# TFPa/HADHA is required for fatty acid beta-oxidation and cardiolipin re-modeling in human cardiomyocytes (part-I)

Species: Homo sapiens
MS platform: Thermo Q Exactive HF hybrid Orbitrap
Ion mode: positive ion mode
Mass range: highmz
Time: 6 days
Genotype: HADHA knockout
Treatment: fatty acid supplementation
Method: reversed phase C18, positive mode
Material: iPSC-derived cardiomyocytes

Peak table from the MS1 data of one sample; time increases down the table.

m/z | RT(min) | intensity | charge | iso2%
1704.8586 | 9.58 | 4.4e4 | - | -
1678.8553 | 9.58 | 4.1e4 | - | -
1707.8465 | 9.58 | 3.9e4 | - | -
1561.9429 | 9.58 | 8.0e4 | 2 | -
1529.9256 | 9.58 | 5.5e4 | 1 | -
1546.4504 | 9.58 | 5.2e4 | - | -
1527.4407 | 9.58 | 4.5e4 | - | -
1588.4154 | 9.58 | 4.2e4 | - | -
1600.9176 | 9.59 | 3.9e4 | - | -
1512.4880 | 9.60 | 1.3e5 | - | -
1546.4763 | 9.60 | 5.7e4 | - | -
1575.4551 | 9.60 | 4.0e4 | - | -
1546.9776 | 9.61 | 3.3e5 | - | -
1604.9360 | 9.61 | 2.0e5 | - | -
1702.4177 | 9.61 | 1.6e5 | 1 | 64
1523.4830 | 9.61 | 1.3e5 | - | -
1532.9646 | 9.61 | 1.3e5 | - | -
1662.8928 | 9.61 | 1.2e5 | - | -
1534.9767 | 9.61 | 1.0e5 | 1 | -
1484.0424 | 9.61 | 8.6e4 | - | -
1607.9305 | 9.61 | 4.8e4 | - | -
1757.4568 | 9.61 | 4.8e4 | - | -
1634.4053 | 9.61 | 4.7e4 | - | -
1595.8978 | 9.61 | 4.3e4 | - | -
1541.9549 | 9.61 | 3.8e4 | - | -
1564.4488 | 9.61 | 3.8e4 | - | -
1535.4838 | 9.61 | 7.6e4 | 1 | -
1604.4299 | 9.61 | 4.1e4 | 1 | -
1545.9737 | 9.61 | 4.2e5 | - | -
1483.0378 | 9.61 | 3.1e5 | - | -
1523.0676 | 9.61 | 1.9e5 | - | -
1506.0407 | 9.61 | 1.9e5 | 1 | -
1754.4462 | 9.61 | 1.8e5 | 1 | 66
1728.4312 | 9.61 | 1.7e5 | 1 | -
1663.8942 | 9.61 | 1.2e5 | 1 | -
1606.9378 | 9.61 | 9.2e4 | - | -
1563.4476 | 9.61 | 8.3e4 | - | -
1524.4944 | 9.61 | 7.4e4 | - | -
1548.9789 | 9.61 | 5.9e4 | - | -
1705.4265 | 9.61 | 5.6e4 | - | -
1723.8492 | 9.61 | 4.7e4 | - | -
1575.9433 | 9.61 | 3.9e4 | 2 | -
1528.0263 | 9.62 | 1.2e5 | - | -
1600.9062 | 9.62 | 3.8e4 | - | -
1731.4435 | 9.62 | 4.3e4 | 1 | -
1549.9083 | 9.62 | 4.2e4 | - | -
1630.9409 | 9.63 | 3.8e4 | - | -
1547.9820 | 9.64 | 1.8e5 | - | -
1605.9376 | 9.64 | 1.7e5 | - | -
1781.4652 | 9.64 | 1.2e5 | 1 | 29
1603.9319 | 9.64 | 1.5e5 | - | -
1721.8494 | 9.64 | 6.4e4 | - | -
1779.8061 | 9.64 | 3.8e4 | - | -
1550.0002 | 9.65 | 5.7e4 | - | -
1631.9587 | 9.65 | 3.9e4 | - | -
1630.9589 | 9.66 | 4.3e4 | - | -
1529.0307 | 9.73 | 1.0e5 | 1 | -
1550.0085 | 9.73 | 6.5e4 | 1 | 56
1804.4662 | 9.73 | 6.4e4 | 1 | -
1830.4809 | 9.73 | 6.1e4 | 1 | -
1571.9950 | 9.73 | 4.8e4 | 1 | -
1856.4955 | 9.73 | 4.4e4 | 1 | -
1524.0771 | 9.73 | 1.0e5 | - | -
1600.3707 | 9.80 | 4.2e4 | - | -
1601.3740 | 9.80 | 4.3e4 | - | -
1421.9442 | 9.80 | 3.8e4 | - | -
1626.3867 | 9.81 | 1.1e5 | 1 | -
1524.3363 | 9.81 | 4.3e4 | 1 | -
1425.9780 | 9.82 | 2.8e5 | 1 | 61
1473.9729 | 9.82 | 2.7e5 | 1 | -
1495.9564 | 9.82 | 2.3e5 | 1 | -
1652.4015 | 9.82 | 2.1e5 | 1 | -
1447.9575 | 9.82 | 1.2e5 | 1 | -
1550.3517 | 9.82 | 1.0e5 | 1 | 64
1469.9412 | 9.82 | 1.0e5 | 1 | 72
1399.9635 | 9.82 | 9.0e4 | 1 | 47
1754.4484 | 9.83 | 2.0e5 | 1 | -
1377.9808 | 9.83 | 1.2e5 | 1 | -
1395.0075 | 9.83 | 1.0e5 | 1 | -
1553.9155 | 9.83 | 7.0e4 | 1 | 87
1421.0229 | 9.85 | 4.1e5 | 1 | 40
1638.8922 | 9.85 | 5.9e4 | - | -
1379.9870 | 9.85 | 5.3e4 | - | -
1397.0150 | 9.85 | 4.1e4 | - | -
1499.9870 | 9.86 | 4.4e5 | - | -
1523.9825 | 9.86 | 1.9e5 | - | -
1576.3681 | 9.86 | 1.9e5 | 1 | 66
1580.9347 | 9.86 | 1.1e5 | 1 | 45
1832.4943 | 9.87 | 4.2e5 | 1 | 85
1858.5096 | 9.87 | 1.6e5 | 1 | 82
1460.0416 | 9.87 | 5.8e4 | - | -
1434.0251 | 9.87 | 4.1e4 | - | -
1884.5212 | 9.88 | 4.1e4 | - | -
1500.9917 | 9.89 | 3.9e5 | - | -
1602.3841 | 9.89 | 3.6e5 | 1 | 63
1521.9717 | 9.89 | 3.2e5 | 1 | -
1637.8868 | 9.89 | 6.0e4 | - | -
1885.5304 | 9.89 | 5.3e4 | - | -
1699.4770 | 9.89 | 4.7e4 | 1 | -
1664.9090 | 9.89 | 4.7e4 | 1 | 61
